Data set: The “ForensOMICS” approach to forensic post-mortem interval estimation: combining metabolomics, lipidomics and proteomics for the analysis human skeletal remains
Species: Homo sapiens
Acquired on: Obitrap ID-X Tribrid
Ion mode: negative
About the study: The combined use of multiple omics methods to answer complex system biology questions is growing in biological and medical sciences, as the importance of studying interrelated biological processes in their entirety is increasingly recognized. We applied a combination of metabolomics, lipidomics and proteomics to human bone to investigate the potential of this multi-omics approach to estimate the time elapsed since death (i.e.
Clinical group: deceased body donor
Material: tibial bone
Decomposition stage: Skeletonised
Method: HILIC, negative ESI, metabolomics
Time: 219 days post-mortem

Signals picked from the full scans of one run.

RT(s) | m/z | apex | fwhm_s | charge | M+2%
85 | 817.084 | 2.9e4 | 6 | 1 | -
87 | 530.368 | 5.9e4 | 24 | - | -
88 | 511.173 | 5.2e4 | 8 | - | -
88 | 527.287 | 2.7e4 | 13 | - | -
89 | 659.399 | 8.1e4 | 13 | 1 | -
89 | 691.534 | 6.5e4 | 8 | 1 | -
89 | 569.334 | 6.5e4 | 15 | 1 | -
89 | 617.353 | 5.1e4 | 8 | 1 | -
89 | 536.197 | 3.7e4 | 10 | 1 | -
89 | 369.083 | 3.3e4 | 6 | - | -
89 | 421.278 | 3.0e4 | 6 | - | -
90 | 417.284 | 3.1e4 | 6 | - | -
90 | 708.525 | 3.0e4 | 5 | - | -
91 | 612.298 | 9.7e4 | 2 | 1 | -
91 | 518.300 | 8.5e4 | 11 | - | -
91 | 579.161 | 8.0e4 | 2 | 1 | -
91 | 637.321 | 7.1e4 | 4 | 1 | -
91 | 523.236 | 5.6e4 | 2 | - | -
91 | 537.114 | 4.8e4 | 3 | - | -
91 | 759.521 | 4.8e4 | 2 | 1 | -
91 | 668.360 | 4.4e4 | 2 | - | -
91 | 604.184 | 4.3e4 | 3 | - | -
91 | 595.274 | 4.1e4 | 4 | - | -
91 | 447.255 | 1.3e5 | 3 | 1 | -
91 | 473.253 | 1.2e5 | 9 | 1 | -
91 | 414.118 | 3.2e4 | 2 | - | -
91 | 391.895 | 2.9e4 | 7 | - | -
92 | 537.871 | 4.1e4 | 3 | - | -
92 | 425.875 | 3.6e4 | 4 | - | -
93 | 367.916 | 7.1e4 | 4 | - | -
93 | 452.894 | 5.3e4 | 3 | - | -
93 | 424.870 | 4.1e4 | 5 | - | -
93 | 432.992 | 4.1e4 | 6 | - | -
93 | 503.891 | 3.9e4 | 4 | - | -
93 | 588.868 | 3.5e4 | 2 | - | -
93 | 373.873 | 3.4e4 | 5 | - | -
93 | 458.850 | 3.4e4 | 4 | - | -
93 | 594.825 | 3.1e4 | 3 | - | -
93 | 645.822 | 2.7e4 | 3 | - | -
94 | 418.914 | 6.8e4 | 4 | - | -
94 | 509.847 | 4.7e4 | 4 | - | -
94 | 362.939 | 4.4e4 | 3 | - | -
94 | 393.017 | 3.6e4 | 5 | - | -
94 | 386.968 | 1.3e5 | 6 | - | -
94 | 851.119 | 3.6e4 | 5 | 1 | -
94 | 560.844 | 3.4e4 | 6 | - | -
95 | 364.966 | 8.5e4 | 6 | - | -
95 | 434.988 | 4.6e4 | 8 | - | -
95 | 458.970 | 3.6e4 | 6 | - | -
95 | 376.967 | 4.0e4 | 7 | - | -
95 | 389.086 | 2.8e4 | 6 | - | -
95 | 547.176 | 2.7e4 | 4 | - | -
96 | 737.127 | 3.9e4 | 9 | - | -
96 | 440.959 | 2.7e4 | 6 | - | -
97 | 496.101 | 5.4e4 | 3 | - | -
97 | 426.964 | 1.0e5 | 5 | - | -
97 | 549.165 | 7.0e4 | 5 | - | -
97 | 711.217 | 3.6e4 | 5 | - | -
97 | 456.971 | 2.8e4 | 5 | - | -
97 | 448.967 | 2.7e4 | 6 | - | -
98 | 448.945 | 1.4e5 | 3 | - | -
98 | 370.074 | 9.6e4 | 5 | - | -
98 | 637.322 | 8.4e4 | 4 | 1 | -
98 | 447.945 | 6.0e4 | 2 | - | -
98 | 798.424 | 5.3e4 | 3 | 1 | -
98 | 645.245 | 5.1e4 | 5 | - | -
98 | 398.949 | 4.2e4 | 5 | - | -
98 | 759.521 | 3.9e4 | 3 | - | -
98 | 370.993 | 3.9e4 | 5 | - | -
98 | 508.967 | 2.8e4 | 4 | - | -
98 | 437.143 | 2.8e4 | 5 | - | -
98 | 751.408 | 2.7e4 | 4 | - | -
98 | 455.100 | 1.2e5 | 4 | - | -
98 | 579.161 | 8.2e4 | 4 | - | -
98 | 487.305 | 5.9e4 | 5 | - | -
98 | 404.103 | 5.0e4 | 4 | - | -
98 | 709.361 | 4.8e4 | 4 | 1 | -
98 | 490.098 | 3.2e4 | 3 | - | -
99 | 612.298 | 1.0e5 | 4 | 1 | -
99 | 377.084 | 6.4e4 | 5 | - | -
99 | 558.062 | 3.6e4 | 2 | - | -
99 | 530.948 | 3.3e4 | 2 | - | -
99 | 776.941 | 3.1e4 | 2 | - | -
99 | 430.956 | 3.0e4 | 6 | - | -
99 | 497.942 | 2.8e4 | 2 | - | -
99 | 423.161 | 1.5e5 | 3 | - | -
99 | 712.101 | 1.2e5 | 4 | 1 | -
99 | 355.074 | 8.8e4 | 2 | - | -
99 | 421.297 | 8.6e4 | 5 | - | -
99 | 593.027 | 8.2e4 | 3 | - | -
99 | 859.324 | 6.6e4 | 3 | - | -
99 | 543.030 | 6.6e4 | 2 | - | -
99 | 420.989 | 6.4e4 | 6 | - | -
99 | 441.209 | 6.1e4 | 4 | - | -
99 | 755.220 | 5.0e4 | 5 | 2 | -
99 | 809.328 | 4.9e4 | 4 | - | -
99 | 571.025 | 4.6e4 | 2 | - | -
99 | 595.274 | 4.5e4 | 5 | - | -
99 | 789.264 | 3.8e4 | 2 | - | -
99 | 649.122 | 3.3e4 | 4 | - | -
99 | 374.968 | 2.8e4 | 5 | - | -
100 | 412.063 | 1.6e5 | 2 | - | -
100 | 517.086 | 1.4e5 | 2 | - | -
100 | 410.048 | 1.3e5 | 4 | - | -
100 | 579.138 | 8.1e4 | 5 | - | -
100 | 662.104 | 7.3e4 | 5 | 1 | -
100 | 514.087 | 5.8e4 | 4 | - | -
100 | 443.224 | 5.6e4 | 3 | - | -
100 | 444.070 | 5.5e4 | 5 | - | -
100 | 441.158 | 4.9e4 | 4 | - | -
100 | 817.276 | 4.5e4 | 2 | - | -
100 | 439.193 | 4.1e4 | 4 | - | -
100 | 467.224 | 3.9e4 | 4 | - | -
100 | 670.057 | 3.7e4 | 6 | - | -
100 | 375.217 | 3.3e4 | 6 | - | -
100 | 447.330 | 2.9e4 | 3 | - | -
101 | 380.975 | 1.5e5 | 5 | - | -
101 | 657.150 | 1.2e5 | 2 | - | -
101 | 403.093 | 1.1e5 | 4 | - | -
101 | 515.070 | 8.5e4 | 3 | - | -
101 | 712.042 | 8.3e4 | 3 | - | -
101 | 602.173 | 7.9e4 | 4 | - | -
101 | 758.243 | 6.3e4 | 6 | 1 | -
101 | 778.505 | 5.9e4 | 6 | - | -
101 | 424.964 | 5.9e4 | 5 | - | -
101 | 594.174 | 5.3e4 | 4 | 1 | -
101 | 750.474 | 4.5e4 | 6 | - | -
101 | 458.986 | 4.5e4 | 5 | - | -
101 | 844.481 | 4.4e4 | 3 | - | -
101 | 417.072 | 4.3e4 | 7 | - | -
101 | 518.222 | 4.1e4 | 5 | - | -
101 | 430.091 | 4.0e4 | 7 | - | -
101 | 365.195 | 4.0e4 | 6 | - | -
101 | 367.211 | 3.9e4 | 5 | - | -
101 | 723.141 | 3.5e4 | 3 | - | -
101 | 473.236 | 3.3e4 | 4 | - | -
101 | 462.172 | 2.9e4 | 8 | - | -
101 | 357.263 | 2.7e4 | 3 | - | -
101 | 593.187 | 8.0e4 | 5 | - | -
101 | 353.232 | 6.7e4 | 4 | - | -
101 | 494.968 | 6.5e4 | 4 | - | -
101 | 623.400 | 6.3e4 | 5 | - | -
101 | 710.027 | 5.7e4 | 3 | - | -
101 | 387.143 | 5.4e4 | 4 | - | -
101 | 648.163 | 5.3e4 | 6 | - | -
101 | 526.154 | 4.7e4 | 4 | - | -
101 | 516.176 | 4.7e4 | 5 | - | -
101 | 514.323 | 4.3e4 | 4 | - | -
101 | 481.314 | 4.0e4 | 4 | - | -
101 | 476.133 | 3.8e4 | 5 | - | -
101 | 379.247 | 3.8e4 | 6 | - | -
101 | 405.091 | 3.8e4 | 4 | - | -
101 | 501.320 | 3.4e4 | 7 | - | -
101 | 369.226 | 3.1e4 | 8 | - | -
101 | 446.086 | 3.1e4 | 7 | - | -
101 | 354.029 | 3.0e4 | 8 | - | -
101 | 355.247 | 2.8e4 | 4 | - | -
101 | 595.368 | 2.7e4 | 4 | - | -
102 | 530.191 | 1.1e5 | 6 | - | -
102 | 685.390 | 9.3e4 | 4 | 1 | -
102 | 587.356 | 9.2e4 | 3 | 1 | -
102 | 665.403 | 8.6e4 | 5 | 1 | -
102 | 403.304 | 7.0e4 | 5 | - | -
102 | 783.451 | 6.5e4 | 5 | 1 | -
102 | 356.170 | 6.4e4 | 3 | - | -
102 | 359.050 | 5.9e4 | 4 | - | -
102 | 392.975 | 5.5e4 | 5 | - | -
102 | 637.413 | 5.1e4 | 5 | - | -
102 | 613.111 | 5.1e4 | 5 | - | -
102 | 789.245 | 4.6e4 | 3 | - | -
102 | 361.162 | 3.7e4 | 11 | - | -
102 | 381.189 | 3.7e4 | 6 | - | -
102 | 530.987 | 3.5e4 | 3 | - | -
102 | 507.331 | 3.2e4 | 6 | - | -
102 | 523.270 | 3.1e4 | 4 | - | -
102 | 486.165 | 2.8e4 | 8 | - | -
102 | 495.256 | 2.8e4 | 9 | - | -
102 | 417.320 | 1.6e5 | 6 | 1 | -
102 | 777.158 | 1.4e5 | 4 | 1 | -
102 | 438.268 | 7.2e4 | 4 | - | -
102 | 1127.628 | 5.4e4 | 5 | - | -
102 | 449.271 | 4.6e4 | 4 | - | -
102 | 522.982 | 4.5e4 | 5 | - | -
102 | 359.222 | 4.5e4 | 3 | - | -
102 | 456.971 | 4.0e4 | 5 | - | -
102 | 536.166 | 3.8e4 | 2 | - | -
102 | 361.237 | 3.3e4 | 6 | - | -
102 | 456.037 | 3.0e4 | 2 | - | -
102 | 399.200 | 2.7e4 | 4 | - | -
103 | 476.977 | 1.6e5 | 5 | - | -
103 | 518.989 | 5.9e4 | 2 | - | -
103 | 506.987 | 4.8e4 | 4 | - | -
103 | 468.968 | 4.0e4 | 5 | - | -
103 | 724.497 | 3.9e4 | 5 | - | -
103 | 493.277 | 3.8e4 | 4 | - | -
104 | 462.154 | 1.5e5 | 11 | 1 | -
104 | 534.982 | 1.5e5 | 4 | - | -
104 | 518.279 | 1.4e5 | 4 | - | -
104 | 361.203 | 8.0e4 | 6 | - | -
104 | 478.149 | 6.4e4 | 12 | - | -
